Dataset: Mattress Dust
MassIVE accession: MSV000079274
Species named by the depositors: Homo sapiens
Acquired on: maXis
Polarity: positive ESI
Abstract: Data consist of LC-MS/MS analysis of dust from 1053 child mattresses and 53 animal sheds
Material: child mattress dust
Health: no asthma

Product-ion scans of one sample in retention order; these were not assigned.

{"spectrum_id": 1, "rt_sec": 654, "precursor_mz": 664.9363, "mzs": [133.088, 144.076, 188.107, 377.208, 664.938], "intensities": [6, 10, 7, 8, 100]}

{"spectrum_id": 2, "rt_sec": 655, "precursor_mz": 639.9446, "mzs": [133.086, 144.076, 166.090, 177.110, 210.110, 221.138, 333.192, 377.212, 421.244, 485.343], "intensities": [93, 40, 66, 100, 30, 34, 27, 32, 43, 24]}

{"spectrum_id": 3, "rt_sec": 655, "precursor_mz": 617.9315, "mzs": [133.086, 144.077, 155.099, 166.088, 177.112, 188.103, 377.212, 421.241, 569.300, 615.446], "intensities": [100, 47, 15, 45, 50, 15, 18, 17, 23, 58]}

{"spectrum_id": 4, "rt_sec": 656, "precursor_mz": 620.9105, "mzs": [133.088, 144.076, 166.092, 177.110, 188.103, 333.183, 378.214, 421.238, 463.253, 620.910], "intensities": [6, 9, 4, 4, 4, 3, 2, 3, 2, 100]}

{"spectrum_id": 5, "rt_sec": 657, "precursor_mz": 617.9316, "mzs": [133.086, 144.076, 166.089, 177.112, 188.102, 221.135, 333.185, 377.214, 421.235, 613.342], "intensities": [92, 100, 47, 63, 38, 33, 33, 25, 32, 24]}

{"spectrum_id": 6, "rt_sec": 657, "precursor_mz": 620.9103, "mzs": [144.076, 166.092, 177.111, 188.104, 221.138, 289.155, 377.213, 421.243, 613.343, 620.911], "intensities": [9, 8, 8, 6, 5, 4, 5, 5, 4, 100]}

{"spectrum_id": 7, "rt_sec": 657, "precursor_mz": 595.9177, "mzs": [133.086, 144.078, 155.101, 166.089, 177.111, 221.137, 333.185, 377.212, 419.228, 421.235], "intensities": [100, 65, 20, 54, 61, 21, 24, 35, 28, 29]}

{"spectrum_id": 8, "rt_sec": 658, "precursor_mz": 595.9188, "mzs": [133.086, 144.076, 166.091, 177.111, 188.099, 221.135, 333.191, 377.210, 421.242, 499.361], "intensities": [100, 57, 40, 72, 22, 38, 26, 34, 21, 21]}

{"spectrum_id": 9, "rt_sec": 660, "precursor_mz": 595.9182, "mzs": [102.069, 133.086, 144.079, 166.088, 177.110, 210.114, 221.137, 377.213, 421.236], "intensities": [51, 83, 82, 37, 100, 31, 30, 52, 31]}

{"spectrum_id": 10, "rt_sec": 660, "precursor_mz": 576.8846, "mzs": [133.088, 144.076, 177.109, 188.100, 421.239, 576.885], "intensities": [6, 5, 7, 5, 5, 100]}

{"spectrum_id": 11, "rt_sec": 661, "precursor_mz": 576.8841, "mzs": [133.084, 166.087, 377.218, 421.239, 569.310, 576.882], "intensities": [9, 11, 9, 12, 11, 100]}

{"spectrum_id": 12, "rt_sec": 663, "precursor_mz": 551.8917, "mzs": [124.084, 133.086, 144.078, 166.090, 177.113, 210.121, 221.138, 377.212, 481.259, 525.278], "intensities": [30, 70, 49, 83, 52, 29, 100, 58, 36, 42]}

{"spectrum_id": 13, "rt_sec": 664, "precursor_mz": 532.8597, "mzs": [133.086, 144.078, 177.110, 188.100, 221.143, 333.182, 377.216, 525.292, 532.856], "intensities": [23, 11, 6, 7, 5, 8, 10, 6, 100]}

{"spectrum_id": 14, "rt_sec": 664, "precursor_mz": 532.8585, "mzs": [133.087, 144.077, 166.092, 177.112, 221.136, 333.188, 377.213, 421.237, 525.292, 532.858], "intensities": [6, 12, 5, 7, 6, 4, 6, 4, 9, 100]}

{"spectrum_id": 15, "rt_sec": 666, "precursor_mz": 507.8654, "mzs": [117.093, 133.088, 177.111, 333.183, 378.218, 421.232, 481.258], "intensities": [27, 100, 69, 17, 19, 33, 29]}

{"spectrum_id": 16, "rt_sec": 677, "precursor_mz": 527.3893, "mzs": [311.290, 469.378, 527.389], "intensities": [5, 6, 100]}

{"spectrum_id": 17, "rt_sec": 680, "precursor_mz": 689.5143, "mzs": [689.514], "intensities": [100]}

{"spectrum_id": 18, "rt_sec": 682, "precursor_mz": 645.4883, "mzs": [645.407, 645.490], "intensities": [1, 100]}

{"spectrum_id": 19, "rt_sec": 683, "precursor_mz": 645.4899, "mzs": [645.490], "intensities": [100]}

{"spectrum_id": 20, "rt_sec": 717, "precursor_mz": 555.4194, "mzs": [554.528, 555.421], "intensities": [2, 100]}
